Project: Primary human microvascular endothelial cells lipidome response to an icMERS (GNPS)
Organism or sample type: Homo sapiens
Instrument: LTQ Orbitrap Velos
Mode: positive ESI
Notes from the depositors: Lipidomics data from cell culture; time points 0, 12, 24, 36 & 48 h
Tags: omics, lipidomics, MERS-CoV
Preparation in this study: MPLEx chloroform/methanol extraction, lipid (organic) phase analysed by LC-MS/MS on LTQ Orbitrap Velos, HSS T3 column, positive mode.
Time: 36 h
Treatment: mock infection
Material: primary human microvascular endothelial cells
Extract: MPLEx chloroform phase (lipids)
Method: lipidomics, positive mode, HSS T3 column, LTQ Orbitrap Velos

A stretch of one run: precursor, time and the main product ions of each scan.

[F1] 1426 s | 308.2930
BEGIN PEAKS
97.117 <5>
109.112 <7>
123.117 <9>
125.123 <5>
137.164 <7>
141.131 <4>
151.166 <8>
155.109 <4>
165.188 <19>
169.149 <4>
179.184 <9>
183.157 <10>
189.169 <4>
193.220 <6>
197.200 <7>
207.186 <10>
211.135 <6>
221.205 <6>
225.287 <9>
239.222 <5>
251.303 <4>
253.239 <7>
273.293 <21>
291.284 <100>
END PEAKS

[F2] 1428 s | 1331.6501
BEGIN PEAKS
309.345 <63>
310.334 <24>
326.192 <8>
353.328 <13>
458.464 <27>
488.503 <20>
659.407 <30>
695.555 <33>
705.631 <16>
713.527 <34>
808.351 <24>
817.787 <23>
828.927 <9>
877.808 <6>
878.909 <12>
943.849 <23>
945.656 <13>
1007.863 <33>
1013.300 <75>
1013.979 <22>
1014.663 <23>
1016.625 <41>
1025.024 <15>
1216.960 <16>
1229.103 <40>
1244.296 <15>
1254.213 <16>
1271.113 <17>
1278.635 <11>
1286.211 <21>
1295.862 <17>
1296.847 <72>
1313.786 <38>
1315.052 <100>
1322.262 <18>
END PEAKS

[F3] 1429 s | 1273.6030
BEGIN PEAKS
393.085 <9>
469.079 <4>
525.179 <24>
581.241 <100>
637.305 <27>
END PEAKS

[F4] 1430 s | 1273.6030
BEGIN PEAKS
525.188 <14>
581.264 <40>
637.306 <100>
637.944 <3>
END PEAKS

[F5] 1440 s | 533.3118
BEGIN PEAKS
265.233 <3>
271.200 <3>
309.221 <4>
325.270 <5>
363.272 <4>
377.434 <3>
378.339 <6>
379.298 <12>
383.067 <7>
392.258 <12>
403.308 <5>
419.285 <24>
420.313 <71>
421.313 <43>
431.300 <3>
445.321 <10>
459.421 <6>
460.494 <4>
472.776 <4>
473.434 <7>
474.459 <5>
475.469 <16>
476.473 <3>
477.356 <7>
487.378 <6>
488.471 <5>
489.481 <6>
497.418 <12>
498.450 <4>
501.155 <5>
505.521 <5>
514.372 <5>
515.395 <100>
516.437 <18>
517.437 <8>
524.811 <9>
END PEAKS

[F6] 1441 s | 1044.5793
BEGIN PEAKS
227.249 <12>
283.239 <7>
309.271 <12>
311.379 <4>
609.232 <6>
659.236 <3>
759.441 <10>
877.622 <5>
921.553 <3>
953.669 <4>
970.788 <3>
971.643 <5>
973.692 <4>
983.582 <6>
1006.843 <4>
1008.609 <4>
1009.642 <19>
1026.583 <8>
1027.564 <100>
1030.946 <4>
END PEAKS

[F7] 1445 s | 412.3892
BEGIN PEAKS
141.055 <4>
227.194 <7>
238.914 <4>
269.061 <6>
282.329 <4>
296.336 <4>
300.313 <3>
310.309 <4>
324.380 <6>
328.332 <3>
337.253 <4>
349.281 <5>
351.387 <4>
352.339 <6>
354.392 <9>
356.335 <23>
357.312 <3>
366.411 <10>
367.287 <12>
370.427 <5>
376.464 <35>
377.409 <13>
380.370 <3>
384.440 <7>
394.363 <100>
395.329 <72>
END PEAKS

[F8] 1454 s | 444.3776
BEGIN PEAKS
109.114 <6>
111.071 <5>
138.174 <5>
143.189 <6>
151.145 <5>
165.114 <5>
221.276 <5>
227.233 <6>
237.129 <6>
239.256 <7>
258.263 <6>
291.358 <5>
295.267 <7>
297.170 <18>
302.281 <6>
313.367 <6>
317.336 <8>
318.332 <32>
321.336 <9>
324.264 <12>
325.405 <8>
341.367 <5>
342.335 <6>
357.290 <7>
371.385 <5>
380.771 <8>
381.435 <20>
384.305 <6>
386.290 <14>
387.344 <5>
388.218 <21>
389.301 <30>
399.175 <9>
409.407 <20>
426.402 <100>
427.339 <88>
END PEAKS

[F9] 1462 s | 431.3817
BEGIN PEAKS
95.090 <6>
107.138 <4>
123.137 <3>
131.058 <5>
149.134 <7>
163.208 <12>
173.133 <29>
181.164 <4>
191.172 <6>
198.180 <6>
209.234 <12>
226.171 <10>
227.146 <4>
228.195 <16>
244.166 <100>
375.229 <31>
386.419 <6>
413.366 <24>
414.364 <4>
431.381 <23>
END PEAKS

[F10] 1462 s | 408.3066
BEGIN PEAKS
109.147 <3>
165.147 <5>
220.117 <18>
221.170 <87>
222.170 <20>
248.100 <9>
249.165 <33>
250.170 <100>
265.283 <3>
266.179 <64>
267.166 <6>
294.153 <6>
334.334 <8>
348.395 <4>
350.363 <6>
351.259 <4>
352.339 <7>
362.296 <65>
363.317 <7>
364.404 <3>
371.445 <4>
372.355 <7>
380.416 <3>
389.366 <22>
390.330 <71>
391.320 <27>
406.303 <43>
END PEAKS

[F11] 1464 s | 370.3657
BEGIN PEAKS
106.086 <13>
109.101 <3>
127.111 <3>
155.143 <4>
183.175 <3>
267.268 <5>
309.278 <10>
310.310 <3>
324.326 <9>
335.296 <3>
341.359 <9>
342.363 <13>
352.355 <65>
370.363 <100>
END PEAKS

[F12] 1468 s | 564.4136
BEGIN PEAKS
282.323 <3>
309.372 <11>
480.416 <100>
481.384 <8>
508.392 <43>
509.464 <4>
546.630 <11>
547.476 <62>
END PEAKS

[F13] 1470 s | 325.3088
BEGIN PEAKS
93.069 <11>
95.085 <86>
97.064 <7>
97.101 <54>
99.080 <21>
107.085 <22>
109.101 <99>
111.080 <13>
111.116 <38>
113.096 <9>
121.101 <33>
123.117 <100>
125.096 <11>
125.132 <10>
127.111 <10>
135.080 <23>
135.117 <32>
137.132 <44>
139.111 <20>
141.127 <11>
149.059 <14>
149.132 <27>
151.148 <27>
163.148 <24>
165.164 <21>
169.158 <8>
177.163 <15>
191.179 <12>
205.195 <12>
219.210 <7>
282.315 <22>
283.319 <11>
289.288 <13>
297.221 <7>
307.298 <11>
325.307 <97>
END PEAKS

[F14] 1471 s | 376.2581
BEGIN PEAKS
113.059 <1>
131.070 <1>
149.059 <1>
293.185 <1>
358.278 <1>
376.259 <100>
END PEAKS

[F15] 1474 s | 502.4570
BEGIN PEAKS
140.119 <8>
251.172 <3>
363.331 <47>
389.402 <9>
390.351 <100>
END PEAKS

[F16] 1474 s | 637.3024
BEGIN PEAKS
337.023 <7>
353.187 <10>
393.085 <18>
469.116 <5>
525.178 <39>
581.239 <100>
END PEAKS

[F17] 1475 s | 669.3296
BEGIN PEAKS
181.026 <12>
245.093 <4>
283.109 <5>
301.155 <8>
313.119 <11>
369.182 <78>
501.143 <4>
557.205 <40>
613.267 <100>
669.329 <43>
END PEAKS

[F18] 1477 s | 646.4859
BEGIN PEAKS
422.343 <3>
475.421 <9>
492.382 <8>
518.411 <15>
534.340 <100>
535.321 <5>
541.439 <11>
574.495 <5>
585.423 <4>
599.479 <20>
600.541 <4>
629.530 <3>
631.464 <23>
637.734 <4>
END PEAKS

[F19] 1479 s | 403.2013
BEGIN PEAKS
291.168 <6>
329.184 <7>
345.324 <4>
347.159 <100>
348.243 <4>
357.441 <3>
384.374 <4>
385.341 <31>
386.314 <3>
END PEAKS

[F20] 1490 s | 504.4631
BEGIN PEAKS
140.173 <7>
141.140 <5>
363.374 <14>
364.380 <42>
365.363 <16>
390.436 <37>
391.392 <100>
392.374 <45>
443.333 <41>
459.290 <9>
461.311 <36>
486.442 <11>
END PEAKS

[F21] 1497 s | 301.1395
BEGIN PEAKS
83.104 <6>
95.093 <7>
106.882 <5>
119.157 <6>
123.129 <17>
131.157 <5>
135.123 <22>
140.163 <27>
147.195 <7>
149.142 <11>
151.152 <6>
161.150 <10>
163.175 <16>
171.171 <8>
175.195 <24>
177.179 <9>
179.224 <6>
189.079 <17>
203.197 <35>
205.120 <11>
215.159 <14>
217.106 <66>
227.263 <14>
231.169 <33>
239.164 <31>
240.260 <20>
241.250 <10>
243.213 <14>
244.191 <6>
245.194 <48>
255.284 <6>
265.306 <5>
270.320 <45>
273.250 <19>
283.264 <100>
284.213 <13>
END PEAKS

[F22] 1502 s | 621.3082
BEGIN PEAKS
565.250 <32>
566.355 <10>
602.515 <1>
603.506 <2>
612.344 <3>
613.060 <1>
621.302 <100>
END PEAKS

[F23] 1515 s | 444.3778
BEGIN PEAKS
95.134 <8>
123.153 <5>
182.230 <5>
183.187 <5>
215.121 <10>
221.256 <6>
233.085 <5>
247.295 <5>
276.260 <4>
279.172 <5>
286.349 <6>
297.317 <12>
300.356 <6>
303.320 <8>
318.367 <11>
321.345 <10>
325.367 <6>
341.165 <5>
346.414 <5>
370.405 <5>
374.336 <6>
381.446 <10>
387.075 <12>
388.326 <35>
389.296 <39>
391.479 <5>
399.391 <16>
403.058 <4>
408.409 <9>
409.424 <17>
410.408 <5>
413.425 <6>
426.367 <100>
427.170 <83>
435.437 <6>
439.105 <7>
END PEAKS

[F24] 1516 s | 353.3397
BEGIN PEAKS
83.069 <8>
95.086 <24>
109.119 <47>
111.099 <20>
123.152 <45>
127.161 <11>
137.144 <27>
149.183 <7>
151.111 <71>
163.195 <6>
165.185 <34>
167.160 <5>
177.197 <5>
179.138 <12>
183.178 <4>
191.202 <31>
193.195 <46>
195.170 <4>
209.238 <5>
219.208 <7>
221.200 <6>
225.253 <7>
233.259 <21>
247.238 <8>
251.219 <6>
261.321 <4>
275.314 <12>
279.273 <5>
291.269 <9>
293.328 <13>
297.251 <5>
309.371 <18>
317.358 <59>
326.324 <5>
335.322 <100>
353.336 <54>
END PEAKS

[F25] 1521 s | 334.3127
BEGIN PEAKS
81.073 <4>
109.101 <4>
127.093 <8>
137.174 <3>
141.113 <12>
168.129 <5>
180.191 <10>
192.169 <4>
194.180 <26>
204.177 <5>
206.187 <3>
208.157 <30>
218.230 <5>
222.229 <4>
232.224 <5>
234.248 <5>
236.218 <4>
246.220 <5>
248.283 <4>
260.183 <4>
306.327 <4>
316.339 <100>
316.966 <4>
END PEAKS

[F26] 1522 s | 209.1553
BEGIN PEAKS
107.085 <4>
111.068 <5>
125.144 <4>
131.111 <3>
139.152 <3>
147.122 <4>
149.075 <30>
153.139 <4>
163.180 <14>
166.213 <4>
167.129 <13>
173.158 <59>
181.209 <5>
191.137 <100>
192.174 <6>
END PEAKS

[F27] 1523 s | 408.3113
BEGIN PEAKS
109.146 <4>
123.118 <9>
165.204 <4>
220.112 <17>
221.191 <83>
222.182 <23>
248.290 <8>
249.260 <31>
250.209 <100>
266.180 <67>
267.238 <4>
294.130 <12>
334.338 <12>
350.358 <10>
351.377 <4>
352.360 <10>
362.357 <61>
363.359 <17>
372.368 <7>
389.417 <15>
390.382 <76>
391.330 <14>
406.424 <38>
END PEAKS

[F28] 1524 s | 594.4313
BEGIN PEAKS
291.193 <13>
375.250 <14>
376.258 <33>
384.227 <10>
426.310 <18>
468.284 <5>
510.368 <100>
594.424 <30>
END PEAKS

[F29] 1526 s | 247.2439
BEGIN PEAKS
95.130 <20>
107.113 <19>
109.138 <22>
121.114 <37>
123.088 <17>
124.104 <21>
135.152 <77>
149.102 <71>
163.167 <100>
165.211 <24>
177.202 <65>
187.206 <3>
189.135 <7>
191.177 <83>
205.213 <22>
219.236 <16>
229.197 <35>
END PEAKS

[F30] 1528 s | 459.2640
BEGIN PEAKS
347.139 <12>
403.202 <100>
459.264 <18>
END PEAKS

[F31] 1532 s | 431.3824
BEGIN PEAKS
107.134 <5>
123.141 <4>
131.106 <5>
149.093 <8>
163.120 <12>
173.139 <32>
181.180 <3>
191.107 <7>
209.132 <15>
226.160 <10>
227.177 <5>
228.258 <21>
244.153 <100>
245.133 <4>
272.244 <4>
305.180 <4>
311.312 <34>
312.334 <40>
319.173 <3>
329.235 <4>
371.293 <4>
375.231 <10>
386.410 <5>
403.302 <5>
413.320 <36>
414.291 <7>
431.386 <38>
END PEAKS

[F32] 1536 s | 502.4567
BEGIN PEAKS
140.134 <8>
251.170 <4>
363.336 <47>
389.376 <10>
390.371 <100>
391.370 <5>
END PEAKS

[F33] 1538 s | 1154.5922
BEGIN PEAKS
309.268 <100>
419.506 <3>
457.409 <4>
459.564 <5>
551.679 <4>
613.459 <4>
771.637 <4>
805.510 <3>
845.034 <5>
870.602 <11>
970.130 <3>
1015.939 <11>
1025.651 <8>
1038.940 <3>
1045.368 <4>
1094.786 <5>
1101.817 <3>
1108.784 <3>
1119.773 <9>
1136.615 <6>
1137.721 <57>
END PEAKS

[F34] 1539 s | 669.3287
BEGIN PEAKS
147.116 <4>
181.026 <63>
227.046 <6>
245.093 <14>
283.108 <8>
301.155 <24>
313.119 <28>
369.181 <100>
501.142 <10>
557.205 <34>
613.267 <34>
669.330 <4>
END PEAKS

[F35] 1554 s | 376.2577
BEGIN PEAKS
99.134 <5>
110.110 <6>
125.097 <4>
149.060 <5>
151.152 <3>
179.098 <3>
191.140 <3>
193.187 <4>
207.173 <3>
217.231 <3>
222.267 <5>
235.173 <5>
236.247 <49>
249.292 <5>
250.204 <100>
263.216 <4>
274.299 <3>
277.244 <3>
278.240 <5>
291.210 <5>
292.238 <9>
293.269 <12>
302.303 <6>
313.293 <7>
320.379 <4>
334.369 <4>
340.279 <7>
341.358 <8>
357.375 <15>
358.326 <97>
359.352 <27>
END PEAKS

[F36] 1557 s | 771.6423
BEGIN PEAKS
309.361 <8>
403.311 <7>
408.323 <7>
433.205 <11>
459.358 <16>
460.470 <6>
467.114 <8>
483.461 <6>
487.351 <5>
568.535 <8>
597.546 <6>
599.527 <11>
621.738 <9>
632.682 <5>
659.561 <15>
660.537 <13>
669.612 <7>
673.762 <21>
677.570 <7>
692.580 <8>
695.545 <6>
697.397 <8>
708.422 <7>
711.646 <11>
713.593 <8>
729.522 <5>
736.462 <100>
739.558 <9>
740.480 <7>
743.966 <6>
745.672 <11>
753.766 <56>
754.697 <33>
755.673 <15>
760.233 <6>
762.609 <15>
END PEAKS

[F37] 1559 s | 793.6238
BEGIN PEAKS
227.244 <9>
236.111 <6>
250.129 <6>
311.129 <9>
335.220 <7>
362.320 <6>
408.269 <49>
509.328 <9>
525.533 <7>
606.629 <8>
607.630 <9>
608.573 <22>
619.588 <6>
634.521 <6>
663.489 <7>
672.272 <8>
681.548 <8>
691.396 <6>
717.625 <7>
719.568 <10>
720.525 <6>
732.726 <11>
733.571 <17>
735.548 <36>
736.544 <6>
748.533 <7>
754.829 <6>
757.902 <7>
758.600 <10>
761.882 <6>
775.746 <55>
776.656 <35>
777.565 <9>
782.346 <10>
784.646 <24>
793.617 <100>
END PEAKS

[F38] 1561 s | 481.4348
BEGIN PEAKS
351.317 <3>
379.254 <4>
382.353 <3>
393.357 <12>
407.341 <5>
421.511 <7>
423.390 <9>
425.339 <7>
435.448 <22>
445.491 <14>
449.453 <7>
463.418 <100>
464.426 <28>
END PEAKS

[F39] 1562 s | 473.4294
BEGIN PEAKS
109.061 <3>
121.119 <3>
123.058 <9>
149.130 <4>
151.188 <4>
165.132 <3>
221.246 <4>
225.225 <4>
233.282 <3>
237.113 <3>
249.151 <3>
253.135 <3>
287.138 <6>
307.275 <3>
317.211 <3>
343.236 <4>
347.238 <8>
351.190 <5>
352.413 <3>
361.296 <4>
362.235 <22>
389.392 <4>
399.363 <5>
410.490 <8>
415.421 <7>
417.200 <100>
418.150 <12>
427.338 <8>
428.380 <6>
429.361 <6>
437.238 <5>
438.443 <5>
441.307 <3>
445.479 <6>
455.380 <92>
456.348 <31>
END PEAKS

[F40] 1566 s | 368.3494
BEGIN PEAKS
228.197 <10>
326.368 <4>
340.400 <100>
341.036 <4>
350.362 <44>
END PEAKS
